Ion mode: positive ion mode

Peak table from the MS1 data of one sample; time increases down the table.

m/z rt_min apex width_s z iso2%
115.967 8.44 8.1e0 5 - -
143.051 8.44 6.1e0 3 - -
131.959 8.44 5.1e0 3 - -
114.016 8.46 3.5e0 4 - -
100.510 8.47 2.1e1 9 - -
547.288 8.47 1.5e1 4 - -
101.072 8.47 1.2e1 4 - -
184.991 8.48 3.3e1 3 - -
112.524 8.49 1.2e1 4 - -
100.017 8.49 1.0e1 5 - -
141.964 8.50 5.7e1 5 - -
188.965 8.51 6.5e0 3 - -
110.020 8.52 6.3e1 62 - -
128.956 8.53 3.8e1 7 - -
199.999 8.53 1.7e1 9 - -
169.976 8.53 1.7e1 5 - -
130.015 8.53 1.2e1 5 - -
113.968 8.56 4.5e1 6 - -
143.958 8.56 2.3e1 3 - -
130.009 8.57 1.5e1 7 - -
141.967 8.58 5.9e1 5 - -
144.988 8.58 6.1e0 5 - -
109.031 8.59 6.1e0 4 - -
130.971 8.60 9.7e1 22 - -
101.066 8.60 1.0e1 5 - -
113.015 8.61 1.6e1 3 - -
115.972 8.61 8.3e0 4 - -
159.963 8.62 3.3e1 4 - -
111.524 8.63 2.5e1 4 - -
172.987 8.63 2.2e1 5 - -
171.998 8.65 2.7e1 5 - -
129.992 8.66 7.1e0 5 - -
265.106 8.67 3.5e1 6 - -
184.994 8.68 4.0e1 4 - -
112.520 8.68 1.4e1 2 - -
113.019 8.68 1.2e1 4 - -
114.976 8.68 1.1e1 6 - -
111.984 8.68 1.4e1 4 - -
139.041 8.68 6.1e0 3 - -
101.042 8.69 7.3e0 6 - -
113.969 8.70 4.8e1 10 - -
187.977 8.70 8.1e0 4 - -
187.949 8.70 7.1e0 2 - -
102.010 8.71 8.1e0 10 - -
145.005 8.71 4.1e0 5 - -
143.049 8.72 9.1e0 4 - -
100.510 8.73 2.1e1 4 - -
129.054 8.73 8.1e0 4 - -
230.253 8.74 1.4e1 6 - -
186.961 8.76 1.0e2 4 - -
112.021 8.76 7.5e1 6 - -
149.956 8.76 1.4e1 4 - -
172.018 8.77 1.2e1 6 - -
149.973 8.80 1.8e1 5 - -
102.034 8.80 1.1e1 5 - -
112.511 8.82 1.3e1 3 - -
156.981 8.83 2.7e1 5 - -
130.006 8.83 1.3e1 5 - -
304.880 8.83 9.1e0 3 - -
153.017 8.84 4.1e0 5 - -
130.972 8.84 9.9e1 8 - -
141.962 8.84 6.3e1 5 - -
241.886 8.84 2.7e1 5 - -
186.244 8.84 3.0e0 4 - -
128.959 8.85 4.1e1 4 - -
100.513 8.85 2.2e1 3 - -
113.964 8.86 2.7e1 2 - -
115.014 8.86 3.0e0 3 - -
243.884 8.90 6.9e0 5 - -
286.869 8.90 5.1e0 4 - -
110.537 8.91 4.1e0 5 - -
139.994 8.92 1.3e1 4 - -
102.009 8.92 1.0e1 3 - -
111.522 8.93 2.5e1 3 - -
139.028 8.94 1.4e1 6 - -
102.032 8.95 1.3e1 4 - -
102.090 8.95 7.1e0 3 - -
174.973 8.95 4.1e0 5 - -
171.996 8.95 3.1e1 4 - -
275.903 8.96 1.1e1 4 - -
159.971 8.97 2.5e1 4 - -
201.017 8.97 1.9e1 7 - -
282.924 8.97 1.1e1 5 - -
113.018 8.98 1.4e1 4 - -
130.971 8.99 9.8e1 8 - -
111.979 8.99 1.4e1 4 - -
113.968 9.02 4.5e1 4 - -
419.229 9.03 6.8e1 4 - -
165.981 9.03 8.1e0 4 - -
101.074 9.04 1.7e1 4 - -
113.020 9.05 1.5e1 4 - -
410.172 9.06 9.2e1 5 - -
222.052 9.06 2.0e1 3 - -
147.069 9.08 8.7e0 4 - -
433.231 9.09 3.5e1 4 - -
434.260 9.11 1.1e1 4 - -
404.204 9.12 5.1e1 6 - -
159.975 9.12 2.9e1 3 - -
130.010 9.12 1.8e1 4 - -
186.962 9.12 9.3e1 4 - -
460.266 9.12 7.4e0 5 - -
241.890 9.13 2.5e1 3 - -
208.941 9.13 8.1e0 4 - -
475.240 9.14 9.1e0 4 - -
410.178 9.16 9.1e1 6 - -
113.020 9.17 1.6e1 5 - -
796.338 9.18 3.2e1 5 - -
101.073 9.19 1.9e1 7 - -
488.262 9.20 2.1e1 4 - -
455.199 9.21 1.1e1 3 - -
141.966 9.22 6.8e1 14 - -
100.511 9.23 3.0e1 10 - -
143.963 9.23 2.1e1 11 - -
140.992 9.24 1.7e1 4 - -
113.015 9.27 1.4e1 6 - -
287.876 9.27 4.7e0 6 - -
102.011 9.28 7.4e0 8 - -
172.974 9.29 1.9e1 5 - -
303.901 9.29 1.6e1 3 - -
128.957 9.30 4.2e1 6 - -
141.017 9.30 6.7e0 4 - -
143.047 9.30 6.1e0 3 - -
101.042 9.30 4.5e0 4 - -
102.034 9.32 1.6e1 5 - -
182.986 9.33 4.1e1 3 - -
100.513 9.34 2.6e1 8 - -
112.513 9.34 1.4e1 3 - -
154.995 9.35 2.1e1 6 - -
169.981 9.35 1.5e1 6 - -
128.968 9.38 2.1e1 4 - -
111.983 9.38 1.1e1 4 - -
303.887 9.39 1.6e1 5 - -
102.046 9.39 5.2e0 7 - -
187.954 9.39 5.1e0 6 - -
243.893 9.40 1.2e1 3 - -
110.022 9.41 6.0e1 25 - -
182.987 9.42 3.5e1 5 - -
115.978 9.43 8.9e0 4 - -
112.954 9.44 7.0e0 3 - -
149.954 9.45 1.8e1 2 - -
113.971 9.46 3.8e1 10 - -
101.066 9.46 1.9e1 5 - -
316.292 9.47 8.1e0 4 - -
169.982 9.48 1.5e1 3 - -
182.991 9.50 3.4e1 5 - -
113.013 9.50 1.2e1 4 - -
102.031 9.50 1.5e1 5 - -
111.524 9.51 3.5e1 10 - -
140.993 9.51 1.5e1 6 - -
119.054 9.51 6.1e0 7 - -
178.996 9.51 5.1e0 5 - -
154.999 9.53 2.9e1 4 - -
128.958 9.54 4.0e1 6 - -
113.966 9.56 3.8e1 10 - -
111.522 9.61 3.0e1 3 - -
141.965 9.62 6.4e1 11 - -
128.956 9.63 3.2e1 4 - -
145.941 9.63 1.0e1 4 - -
112.521 9.64 2.2e1 7 - -
184.991 9.65 4.7e1 2 - -
102.088 9.65 5.8e0 4 - -
243.882 9.66 7.1e0 5 - -
102.099 9.67 9.1e0 6 - -
111.525 9.67 2.7e1 6 - -
130.968 9.68 6.7e1 6 - -
113.969 9.68 4.0e1 4 - -
238.953 9.68 4.7e0 4 - -
101.068 9.69 1.8e1 5 - -
130.008 9.72 1.3e1 4 - -
130.972 9.73 9.0e1 28 - -
158.002 9.73 3.3e1 6 - -
242.895 9.76 8.3e0 3 - -
119.071 9.77 8.1e0 5 - -
182.983 9.78 3.8e1 5 - -
156.969 9.78 2.5e1 7 - -
245.878 9.78 7.7e0 5 - -
111.525 9.79 3.8e1 7 - -
130.018 9.79 9.9e0 6 - -
141.964 9.82 7.1e1 14 - -
154.995 9.82 2.7e1 5 - -
171.997 9.82 2.2e1 4 - -
101.041 9.82 7.6e0 6 - -
100.513 9.83 2.9e1 20 - -
145.942 9.83 1.5e1 5 - -
101.083 9.83 1.1e1 4 - -
102.034 9.83 1.5e1 5 - -
113.966 9.84 3.3e1 3 - -
139.022 9.84 1.4e1 5 - -
101.057 9.84 1.3e1 4 - -
110.519 9.85 1.0e1 5 - -
185.964 9.86 5.1e0 3 - -
236.960 9.88 2.0e1 4 - -
143.963 9.89 3.5e1 4 - -
112.959 9.89 6.9e0 5 - -
953.575 9.89 5.1e0 7 - -
126.970 9.91 7.1e0 4 - -
119.061 9.91 3.0e0 4 - -
110.023 9.93 7.0e1 30 - -
183.086 9.93 3.5e1 5 - -
139.987 9.93 2.4e1 5 - -
156.969 9.94 1.8e1 9 - -
130.012 9.94 1.4e1 4 - -
139.027 9.94 1.4e1 9 - -
111.523 9.94 2.7e1 5 - -
236.950 9.95 1.7e1 5 - -
243.912 9.95 7.1e0 5 - -
143.049 9.95 6.1e0 8 - -
113.971 9.96 4.4e1 3 - -
153.992 9.96 1.5e1 4 - -
100.008 9.96 1.0e1 3 - -
185.984 9.96 8.1e0 7 - -
446.283 9.97 2.7e1 6 - -
100.510 9.98 2.8e1 7 - -
110.020 9.99 6.7e1 6 - -
130.010 9.99 1.5e1 3 - -
140.998 9.99 1.4e1 6 - -
100.013 10.01 1.3e1 4 - -
100.513 10.02 3.2e1 11 - -
147.053 10.02 5.9e0 5 - -
130.972 10.03 9.2e1 11 - -
128.947 10.03 2.3e1 9 - -
514.762 10.04 3.0e0 4 - -
113.968 10.05 4.6e1 7 - -
171.993 10.05 2.1e1 5 - -
153.979 10.05 1.4e1 2 - -
110.023 10.05 6.2e1 4 - -
112.518 10.05 1.9e1 7 - -
139.014 10.05 1.2e1 4 - -
275.888 10.06 6.1e0 3 - -
101.518 10.06 5.1e0 6 - -
286.894 10.07 7.1e0 5 - -
109.026 10.07 6.1e0 5 - -
186.971 10.08 9.2e1 3 - -
111.523 10.09 4.2e1 6 - -
111.117 10.09 4.1e0 7 - -
127.969 10.10 4.1e0 5 - -
114.977 10.11 8.1e0 6 - -
187.985 10.13 1.2e1 3 - -
102.106 10.13 6.5e0 6 - -
447.256 10.15 8.1e0 5 - -
282.941 10.15 6.4e0 5 - -
182.983 10.16 3.9e1 4 - -
143.968 10.16 2.9e1 4 - -
184.989 10.17 6.5e1 12 - -
130.972 10.18 6.6e1 9 - -
158.010 10.18 2.6e1 3 - -
139.025 10.18 9.5e0 5 - -
100.509 10.19 2.8e1 8 - -
153.968 10.19 8.1e0 4 - -
170.974 10.19 6.1e0 6 - -
156.974 10.21 2.7e1 4 - -
201.014 10.21 1.7e1 5 - -
110.520 10.21 1.3e1 12 - -
425.766 10.22 4.1e0 4 - -
143.043 10.22 4.1e0 4 - -
101.074 10.25 1.8e1 10 - -
128.959 10.26 3.4e1 6 - -
110.022 10.27 6.0e1 16 - -
113.971 10.27 3.5e1 8 1 -
111.519 10.28 2.7e1 4 - -
101.016 10.29 5.1e0 4 - -
139.994 10.30 2.3e1 10 - -
185.980 10.30 7.1e0 4 - -
184.988 10.32 6.0e1 10 - -
284.923 10.32 8.1e0 3 - -
128.954 10.34 2.6e1 4 - -
102.037 10.35 1.2e1 3 - -
115.962 10.35 6.3e0 6 - -
100.512 10.36 3.0e1 7 - -
102.101 10.37 7.5e0 5 - -
1034.496 10.37 4.1e0 3 - -
176.996 10.38 5.0e0 5 - -
111.521 10.38 3.3e1 5 - -
110.518 10.39 1.1e1 14 - -
141.968 10.41 6.8e1 3 - -
112.521 10.41 2.3e1 7 - -
113.020 10.41 2.1e1 7 - -
119.052 10.41 5.1e0 4 - -
113.965 10.42 3.6e1 4 - -
199.989 10.42 1.2e1 4 - -
100.016 10.42 1.1e1 10 - -
306.907 10.42 8.4e0 4 - -
144.979 10.43 7.7e0 6 - -
109.023 10.43 5.1e0 6 - -
112.957 10.44 9.1e0 4 - -
141.964 10.46 5.9e1 4 - -
139.991 10.46 2.0e1 3 - -
131.972 10.46 7.1e0 4 - -
100.517 10.47 2.5e1 5 - -
366.138 10.47 9.2e0 3 - -
208.946 10.48 5.0e0 4 - -
111.520 10.49 3.5e1 3 - -
156.977 10.49 2.6e1 8 - -
190.959 10.50 4.1e0 4 - -
102.025 10.51 1.0e1 6 - -
130.970 10.53 6.5e1 19 - -
181.127 10.53 7.1e0 4 - -
102.034 10.54 1.2e1 3 - -
284.898 10.54 9.1e0 4 - -
204.979 10.54 7.1e0 4 - -
128.956 10.54 3.2e1 8 - -
139.027 10.54 1.1e1 5 - -
188.973 10.54 1.0e1 6 - -
114.975 10.54 9.8e0 6 - -
184.985 10.55 6.5e1 7 - -
1032.513 10.55 4.9e0 3 - -
145.959 10.56 1.1e1 6 - -
109.525 10.56 7.1e0 3 - -
102.006 10.56 5.9e0 5 - -
153.998 10.60 1.2e1 3 - -
518.330 10.60 4.4e1 6 - -
109.021 10.60 6.1e0 4 - -
213.915 10.61 4.4e0 4 - -
149.947 10.62 6.1e0 5 - -
154.999 10.63 1.7e1 4 - -
101.505 10.64 8.1e0 5 - -
146.972 10.64 3.0e0 6 - -
110.022 10.65 7.1e1 10 - -
113.967 10.65 2.8e1 4 - -
176.979 10.65 7.1e0 5 - -
172.982 10.66 2.1e1 4 - -
306.881 10.68 6.1e0 3 - -
128.946 10.69 1.7e1 7 - -
159.965 10.70 1.5e1 4 - -
200.002 10.70 1.4e1 7 - -
102.097 10.70 1.1e1 9 - -
129.038 10.70 6.1e0 4 - -
184.987 10.71 8.1e1 6 - -
165.980 10.71 9.1e0 8 - -
142.989 10.73 1.5e1 4 - -
519.352 10.73 9.1e0 3 - -
114.018 10.74 6.1e0 7 - -
223.993 10.75 1.3e1 4 - -
117.970 10.75 6.1e0 4 - -
304.892 10.76 6.1e0 5 - -
143.965 10.76 2.9e1 4 - -
110.021 10.77 7.5e1 41 - -
101.067 10.77 2.1e1 5 - -
236.948 10.77 1.4e1 6 - -
190.984 10.77 6.1e0 4 - -
156.974 10.78 1.8e1 5 - -
140.003 10.78 1.5e1 4 - -
195.999 10.79 4.2e0 5 - -
186.965 10.80 8.3e1 4 - -
141.962 10.80 6.2e1 6 - -
182.988 10.81 4.6e1 4 - -
112.516 10.83 2.0e1 7 - -
270.907 10.83 4.1e0 3 - -
143.960 10.84 3.1e1 7 - -
112.521 10.84 2.5e1 5 - -
154.980 10.84 2.4e1 3 - -
102.049 10.85 4.2e0 4 - -
140.965 10.86 1.3e1 3 - -
101.078 10.89 1.7e1 6 - -
143.964 10.91 2.8e1 5 - -
128.956 10.91 2.5e1 5 - -
141.967 10.92 7.4e1 9 - -
430.879 10.92 6.1e0 5 - -
139.021 10.93 1.2e1 4 - -
145.949 10.95 1.6e1 4 - -
131.979 10.96 3.0e0 4 - -
112.521 10.97 3.1e1 5 - -
112.516 10.98 2.3e1 5 - -
114.010 10.98 7.8e0 3 - -
140.998 10.99 2.2e1 5 - -
129.036 10.99 8.2e0 3 - -
112.957 10.99 6.0e0 3 - -
113.967 11.01 3.4e1 5 - -
165.990 11.01 1.2e1 4 - -
1018.495 11.01 7.1e0 3 - -
139.985 11.03 2.4e1 4 - -
172.981 11.03 2.0e1 3 - -
147.054 11.03 6.1e0 6 - -
241.888 11.04 3.0e1 4 - -
101.073 11.05 2.9e1 6 - -
184.992 11.06 6.1e1 5 - -
130.972 11.06 4.4e1 3 - -
111.981 11.07 1.1e1 4 - -
141.965 11.08 6.0e1 10 - -
100.016 11.08 1.1e1 5 - -
154.990 11.09 3.2e1 5 - -
115.974 11.09 1.7e1 6 - -
101.042 11.09 9.0e0 2 - -
112.526 11.11 2.3e1 4 - -
354.930 11.12 5.1e0 4 - -
113.969 11.14 2.9e1 3 - -
151.960 11.14 6.1e0 3 - -
114.022 11.14 5.1e0 7 - -
161.006 11.14 5.1e0 5 - -
129.040 11.15 1.1e1 4 - -
130.971 11.17 4.9e1 8 - -
112.524 11.17 3.3e1 8 - -
143.052 11.18 9.9e0 3 - -
147.962 11.18 9.1e0 7 - -
140.993 11.19 1.7e1 4 - -
126.966 11.19 8.1e0 5 - -
139.018 11.20 1.1e1 4 - -
100.010 11.20 1.0e1 4 - -
141.964 11.23 6.7e1 8 - -
100.508 11.23 3.1e1 6 - -
